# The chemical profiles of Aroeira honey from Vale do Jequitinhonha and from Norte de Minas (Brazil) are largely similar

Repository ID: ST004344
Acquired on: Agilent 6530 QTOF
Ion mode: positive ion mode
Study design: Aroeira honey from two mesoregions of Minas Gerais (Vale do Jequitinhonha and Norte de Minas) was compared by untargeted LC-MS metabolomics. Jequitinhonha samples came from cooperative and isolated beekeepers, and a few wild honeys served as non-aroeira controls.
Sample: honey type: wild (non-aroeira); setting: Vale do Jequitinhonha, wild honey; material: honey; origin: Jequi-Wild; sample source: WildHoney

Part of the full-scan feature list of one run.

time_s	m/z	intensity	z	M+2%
203	507.120	1.6e3	-	-
203	390.139	1.6e3	-	-
203	128.107	1.5e3	-	-
203	454.128	1.5e3	-	-
203	481.103	1.5e3	-	-
203	404.155	1.5e3	-	-
203	288.108	1.4e3	-	-
203	634.191	1.4e3	-	-
203	515.087	1.3e3	-	-
203	394.172	1.3e3	-	-
203	598.242	1.3e3	-	-
203	340.137	1.2e3	-	-
203	318.154	1.2e3	-	-
203	420.185	1.2e3	-	-
203	492.202	1.2e3	-	-
203	180.102	1.2e3	-	-
203	398.201	1.2e3	-	-
203	569.167	1.2e3	-	-
203	228.017	1.2e3	-	-
203	528.163	1.1e3	-	-
203	520.204	1.1e3	-	-
203	333.079	1.1e3	-	-
203	434.162	9.5e2	-	-
203	358.151	3.7e3	-	-
203	605.175	3.6e3	-	-
203	168.066	3.3e3	-	-
203	607.160	3.1e3	-	-
203	304.100	3.0e3	-	-
203	346.024	2.7e3	-	-
203	392.191	2.7e3	-	-
203	172.060	2.6e3	-	-
203	374.146	2.6e3	-	-
203	228.086	2.5e3	-	-
203	180.066	2.5e3	-	-
203	167.997	2.5e3	-	-
203	627.165	2.4e3	-	-
203	343.155	2.4e3	-	-
203	504.207	2.2e3	-	-
203	382.000	2.2e3	-	-
203	377.104	2.2e3	-	-
203	432.154	2.2e3	-	-
203	599.178	2.1e3	-	-
203	393.136	2.1e3	-	-
203	126.055	2.1e3	-	-
203	626.105	2.0e3	-	-
203	246.555	1.9e3	-	-
203	300.040	1.8e3	-	-
203	589.146	1.8e3	-	-
203	140.003	1.7e3	-	-
203	414.144	1.7e3	-	-
203	142.086	1.7e3	-	-
203	333.165	1.7e3	-	-
203	525.132	1.6e3	-	-
203	418.135	1.6e3	-	-
203	376.055	1.5e3	-	-
203	121.993	1.4e3	-	-
203	499.099	1.3e3	-	-
203	400.123	1.3e3	-	-
203	214.108	1.3e3	-	-
203	174.968	1.3e3	-	-
203	104.009	1.2e3	-	-
203	431.166	1.2e3	-	-
203	474.167	1.2e3	-	-
203	489.123	1.2e3	-	-
203	237.551	1.2e3	-	-
203	470.127	1.2e3	-	-
203	308.115	1.2e3	-	-
203	263.559	1.2e3	-	-
203	473.141	1.2e3	-	-
203	140.071	1.2e3	-	-
203	430.167	1.1e3	-	-
203	134.060	1.0e3	-	-
203	444.146	1.0e3	-	-
203	448.142	9.6e2	-	-
204	336.068	3.5e3	-	-
204	398.158	2.8e3	-	-
204	240.018	2.7e3	-	-
204	526.109	2.0e3	-	-
204	158.155	2.0e3	-	-
204	268.084	1.7e3	-	-
204	258.130	1.5e3	-	-
204	346.146	1.5e3	-	-
204	246.036	1.2e3	-	-
204	150.057	1.1e3	-	-
204	152.071	2.0e3	-	-
204	333.116	1.4e3	-	-
204	331.154	1.3e3	-	-
204	200.129	1.3e3	-	-
204	332.103	1.0e3	-	-
205	140.107	1.8e3	-	-
205	315.155	1.6e3	-	-
205	514.178	1.0e3	-	-
205	247.081	1.9e3	-	-
205	241.030	1.8e3	-	-
205	102.128	1.3e3	-	-
205	169.037	1.2e3	-	-
205	161.060	1.1e3	-	-
206	136.062	1.8e3	-	-
206	326.125	1.2e3	-	-
206	125.927	1.2e3	-	-
206	207.028	1.0e3	-	-
207	146.082	1.9e3	-	-
207	185.043	1.1e3	-	-
207	188.128	1.0e3	-	-
207	114.969	9.9e2	-	-
207	316.999	1.5e3	-	-
207	126.967	1.2e3	-	-
207	270.965	1.2e3	-	-
208	170.996	2.1e3	-	-
208	116.071	1.7e3	-	-
208	304.075	1.7e3	-	-
208	315.158	1.5e3	-	-
208	367.111	1.1e3	-	-
208	130.992	1.0e3	-	-
209	219.049	3.2e3	-	-
209	140.957	1.7e3	-	-
209	342.146	1.2e3	-	-
210	152.903	1.8e3	-	-
210	166.959	1.5e3	-	-
211	142.906	1.2e3	-	-
211	110.067	1.1e3	-	-
211	180.974	1.1e3	-	-
211	301.199	1.0e3	-	-
211	112.993	9.7e2	-	-
211	152.983	1.5e3	-	-
211	245.071	1.3e3	-	-
211	289.092	1.0e3	-	-
211	379.120	9.8e2	-	-
212	287.074	1.5e3	-	-
212	130.995	1.2e3	-	-
212	137.965	1.1e3	-	-
212	182.996	9.7e2	-	-
212	133.927	1.7e3	-	-
212	127.073	1.3e3	-	-
213	133.050	9.7e2	-	-
213	122.097	2.8e3	-	-
213	121.030	2.8e3	-	-
213	109.944	2.1e3	-	-
213	245.067	1.8e3	-	-
213	527.162	1.7e3	-	-
213	254.994	1.1e3	-	-
213	106.972	1.0e3	-	-
214	297.239	2.2e3	-	-
214	122.966	1.8e3	-	-
214	315.158	1.6e3	-	-
214	167.033	1.6e3	-	-
214	279.160	1.4e3	-	-
214	107.071	1.0e3	-	-
214	255.268	9.5e2	-	-
214	157.009	2.3e3	-	-
214	329.173	1.6e3	-	-
214	122.055	1.3e3	-	-
214	353.304	1.2e3	-	-
215	296.079	1.8e3	-	-
215	149.062	1.8e3	-	-
215	312.139	1.8e3	-	-
215	234.150	1.4e3	-	-
215	235.014	9.6e2	-	-
216	312.143	1.7e3	-	-
216	244.942	1.7e3	-	-
216	174.991	2.7e3	-	-
217	315.086	3.1e3	-	-
217	170.997	1.9e3	-	-
217	280.101	1.2e3	-	-
218	271.264	9.7e2	-	-
218	381.145	3.9e3	-	-
218	441.298	1.3e3	-	-
218	180.976	1.2e3	-	-
218	100.957	1.2e3	-	-
218	363.085	1.2e3	-	-
218	122.949	9.8e2	-	-
218	111.048	9.6e2	-	-
219	330.078	1.5e3	-	-
219	210.076	1.2e3	-	-
220	235.014	2.1e3	-	-
220	168.066	1.5e3	-	-
220	142.050	1.5e3	-	-
220	330.053	1.4e3	-	-
220	257.087	1.3e3	-	-
220	130.086	1.0e3	-	-
220	296.075	3.1e3	-	-
220	273.186	1.4e3	-	-
220	472.142	1.0e3	-	-
221	331.099	2.4e3	1	-
221	381.093	1.9e3	-	-
221	159.025	1.2e3	-	-
221	441.803	1.2e3	-	-
221	130.008	1.0e3	-	-
221	201.006	9.7e2	-	-
222	114.057	1.6e3	-	-
222	336.067	1.5e3	-	-
222	112.998	1.0e3	-	-
222	303.146	1.2e3	-	-
222	102.946	9.6e2	-	-
223	140.001	1.8e3	-	-
223	342.152	1.6e3	-	-
223	304.073	3.1e3	-	-
223	109.944	1.7e3	-	-
223	104.009	1.5e3	-	-
223	489.123	1.1e3	-	-
